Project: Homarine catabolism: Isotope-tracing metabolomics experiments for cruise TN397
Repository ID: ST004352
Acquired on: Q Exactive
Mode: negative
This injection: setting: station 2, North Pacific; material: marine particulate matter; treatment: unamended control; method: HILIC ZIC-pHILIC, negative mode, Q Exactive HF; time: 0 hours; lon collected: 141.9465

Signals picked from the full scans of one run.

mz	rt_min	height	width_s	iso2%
74.9607	10.90	5.8e4	15	-
122.0349	10.91	2.3e5	8	-
66.0085	10.91	2.3e5	11	-
162.0665	10.91	1.3e5	11	-
140.0456	10.91	6.4e4	20	-
84.0272	10.91	6.3e4	16	-
164.0457	10.91	5.6e4	9	-
163.0617	10.93	2.7e5	11	-
108.0192	10.93	1.2e5	11	-
61.0367	10.93	7.2e4	12	-
157.0113	10.93	5.5e4	25	-
98.0348	10.93	5.1e4	9	-
94.0035	10.93	5.1e4	13	-
195.0505	10.94	1.3e5	10	-
154.0613	10.99	1.2e5	15	-
135.0442	10.99	4.6e4	8	-
61.0017	11.00	1.6e5	15	-
165.0398	11.02	1.2e5	19	-
321.0496	11.02	9.9e4	11	-
61.0359	11.02	9.1e4	9	-
90.9702	11.04	5.4e5	20	-
95.9750	11.04	3.3e5	12	-
61.0270	11.04	9.3e4	29	-
145.0134	11.04	6.9e4	11	-
179.0343	11.04	6.0e4	9	-
82.9598	11.04	5.7e4	36	-
201.0775	11.04	4.6e4	22	-
185.0451	11.04	4.4e4	11	-
183.0670	11.05	5.5e4	16	-
191.0932	11.05	4.4e4	13	-
68.0242	11.07	7.0e4	11	-
78.9656	11.07	5.6e4	16	-
137.0459	11.07	5.2e4	7	-
101.0233	11.08	1.7e5	26	-
132.9833	11.08	1.3e5	45	-
168.0493	11.10	4.4e4	17	-
162.0778	11.11	6.3e4	10	-
228.0888	11.11	5.9e4	9	-
88.9869	11.11	4.7e4	25	-
146.0544	11.11	4.5e4	9	-
156.0558	11.11	4.4e4	9	-
135.9700	11.13	5.2e4	30	-
61.0174	11.14	4.5e5	15	-
280.1039	11.14	2.3e5	10	-
129.0911	11.14	1.2e5	42	-
140.9646	11.14	8.0e4	41	-
193.0136	11.14	7.5e4	10	-
85.0283	11.16	3.5e5	20	-
237.0614	11.16	7.8e4	16	-
184.0623	11.16	6.6e4	24	-
158.0464	11.16	6.3e4	18	-
172.0719	11.17	6.8e4	13	-
61.0430	11.17	5.0e4	13	-
128.0342	11.19	1.1e5	10	-
214.0806	11.19	8.6e4	26	-
441.0377	11.19	7.0e4	9	-
289.0416	11.19	6.2e4	7	-
95.9790	11.21	5.1e5	31	-
312.1303	11.21	3.1e5	9	-
331.1149	11.21	2.1e5	7	-
75.9934	11.21	1.4e5	28	-
191.0557	11.21	1.2e5	10	-
286.1064	11.21	8.1e4	7	-
250.1294	11.22	5.3e4	5	-
122.0349	11.24	2.8e5	8	-
173.0825	11.24	1.2e5	5	-
139.0504	11.24	8.2e4	7	-
174.0665	11.24	6.6e4	18	-
167.0569	11.24	6.2e4	32	-
161.0825	11.24	6.2e4	17	-
107.0369	11.24	5.8e4	18	-
99.0439	11.24	5.1e4	21	-
129.0547	11.25	1.0e5	21	-
211.9121	11.25	6.3e4	23	-
94.9307	11.25	5.6e4	5	-
78.9656	11.25	4.9e4	12	-
150.0301	11.25	4.8e4	15	-
195.0505	11.28	3.2e5	9	-
130.0500	11.28	5.6e4	8	-
88.0392	11.30	3.7e5	8	-
131.0452	11.31	4.1e5	9	-
214.0796	11.31	1.1e5	35	-
61.0270	11.31	9.3e4	18	-
61.0367	11.34	7.0e4	14	-
215.0325	11.34	5.4e4	29	-
115.0389	11.39	2.1e5	28	-
77.9684	11.39	5.4e4	39	-
138.0317	11.42	9.4e4	4	-
148.9610	11.42	7.3e4	42	-
157.0113	11.43	6.4e4	17	-
143.0345	11.43	5.7e4	16	-
118.0498	11.43	5.5e4	11	-
133.9841	11.43	4.6e4	9	-
243.0988	11.48	2.1e5	12	-
80.0242	11.48	4.6e4	5	-
134.9809	11.50	5.9e4	12	-
257.9391	11.50	4.7e4	4	-
61.0175	11.51	5.1e5	11	-
180.0771	11.51	5.7e4	9	-
292.0723	11.53	8.1e4	9	-
68.0242	11.53	6.1e4	6	-
132.0386	11.53	4.4e4	5	-
188.0559	11.54	3.1e5	15	-
178.0615	11.54	9.2e4	31	-
188.0935	11.54	7.2e4	9	-
200.0573	11.54	5.8e4	6	-
115.0502	11.54	5.3e4	14	-
104.0342	11.56	5.4e5	8	-
102.0548	11.56	4.2e5	4	-
146.0351	11.56	1.7e5	6	-
164.0457	11.56	1.5e5	6	-
197.0215	11.56	1.4e5	12	-
107.0369	11.56	7.5e4	5	-
95.0603	11.56	6.8e4	8	-
96.0192	11.56	5.9e4	10	-
108.0443	11.56	5.7e4	5	-
172.0508	11.56	4.8e4	6	-
256.0954	11.57	1.7e5	12	-
278.0006	11.57	1.1e5	6	-
115.0291	11.57	9.6e4	12	-
203.0933	11.57	8.3e4	13	-
80.0106	11.57	7.3e4	33	-
113.0233	11.57	5.8e4	29	-
127.0139	11.57	4.6e4	6	-
61.0268	11.59	1.3e5	30	-
214.0810	11.60	1.1e5	27	-
181.0136	11.62	3.1e5	9	-
203.0566	11.62	6.6e4	8	-
226.0486	11.62	6.1e4	11	-
147.0290	11.64	3.1e5	16	-
204.0885	11.64	1.1e5	15	-
205.0723	11.64	7.2e4	19	-
85.0396	11.64	6.9e4	15	-
121.0589	11.64	6.6e4	11	-
209.9338	11.65	2.1e5	13	-
157.1226	11.65	1.3e5	170	-
170.9962	11.65	9.9e4	25	-
213.0890	11.65	9.6e4	28	-
93.0447	11.65	6.1e4	8	-
199.0619	11.65	6.0e4	8	-
173.9568	11.67	4.4e5	15	-
286.9121	11.67	3.9e5	11	-
134.9596	11.67	3.3e5	25	-
78.9657	11.67	1.9e5	16	-
113.0345	11.67	1.8e5	53	-
152.9702	11.67	1.1e5	18	-
94.9623	11.67	7.9e4	18	-
132.9534	11.67	7.9e4	8	-
127.9772	11.67	7.1e4	6	-
180.0772	11.67	7.0e4	9	-
137.0234	11.67	5.7e4	10	-
207.0883	11.67	5.4e4	10	-
99.0188	11.68	4.5e5	84	-
115.0754	11.68	3.1e5	226	-
87.0076	11.68	2.7e5	64	-
193.0726	11.68	1.4e5	4	-
126.0299	11.68	1.1e5	12	-
132.0193	11.68	9.0e4	15	-
183.0670	11.68	9.0e4	19	-
123.0666	11.68	7.0e4	16	-
150.9372	11.68	6.1e4	9	-
125.0710	11.68	4.5e4	4	-
232.9245	11.70	5.0e5	12	-
96.9837	11.70	4.3e5	15	-
310.9023	11.70	3.1e5	11	-
174.9541	11.70	3.0e5	15	-
397.9885	11.70	2.5e5	6	-
346.0560	11.70	2.3e5	26	-
288.9091	11.70	1.8e5	9	-
292.8917	11.70	1.7e5	10	-
129.0377	11.70	1.3e5	15	-
155.9461	11.70	1.2e5	17	-
235.9534	11.70	9.5e4	63	-
215.0094	11.70	8.9e4	51	-
211.9309	11.70	8.5e4	8	-
129.0547	11.70	8.3e4	17	-
142.0401	11.70	7.7e4	19	-
158.0351	11.70	7.3e4	15	-
99.0077	11.70	6.1e4	15	-
287.9118	11.70	5.9e4	7	-
186.0252	11.71	2.6e5	21	-
194.9054	11.71	2.6e5	18	-
130.9563	11.71	1.7e5	10	-
156.9433	11.71	1.1e5	13	-
174.9613	11.71	1.1e5	7	-
84.0443	11.71	7.9e4	32	-
228.0886	11.71	7.0e4	4	-
119.0478	11.71	4.8e4	7	-
133.0397	11.72	2.1e5	18	-
255.2331	11.72	2.0e5	103	-
191.0191	11.72	1.9e5	14	-
94.9307	11.72	1.7e5	6	-
77.9684	11.72	1.6e5	17	-
95.0276	11.72	1.2e5	13	-
61.0041	11.72	9.6e4	37	-
119.0353	11.72	9.1e4	49	-
61.1154	11.74	2.9e5	14	-
168.0271	11.74	1.8e5	23	-
129.0183	11.74	1.7e5	13	-
116.9274	11.75	2.3e5	63	-
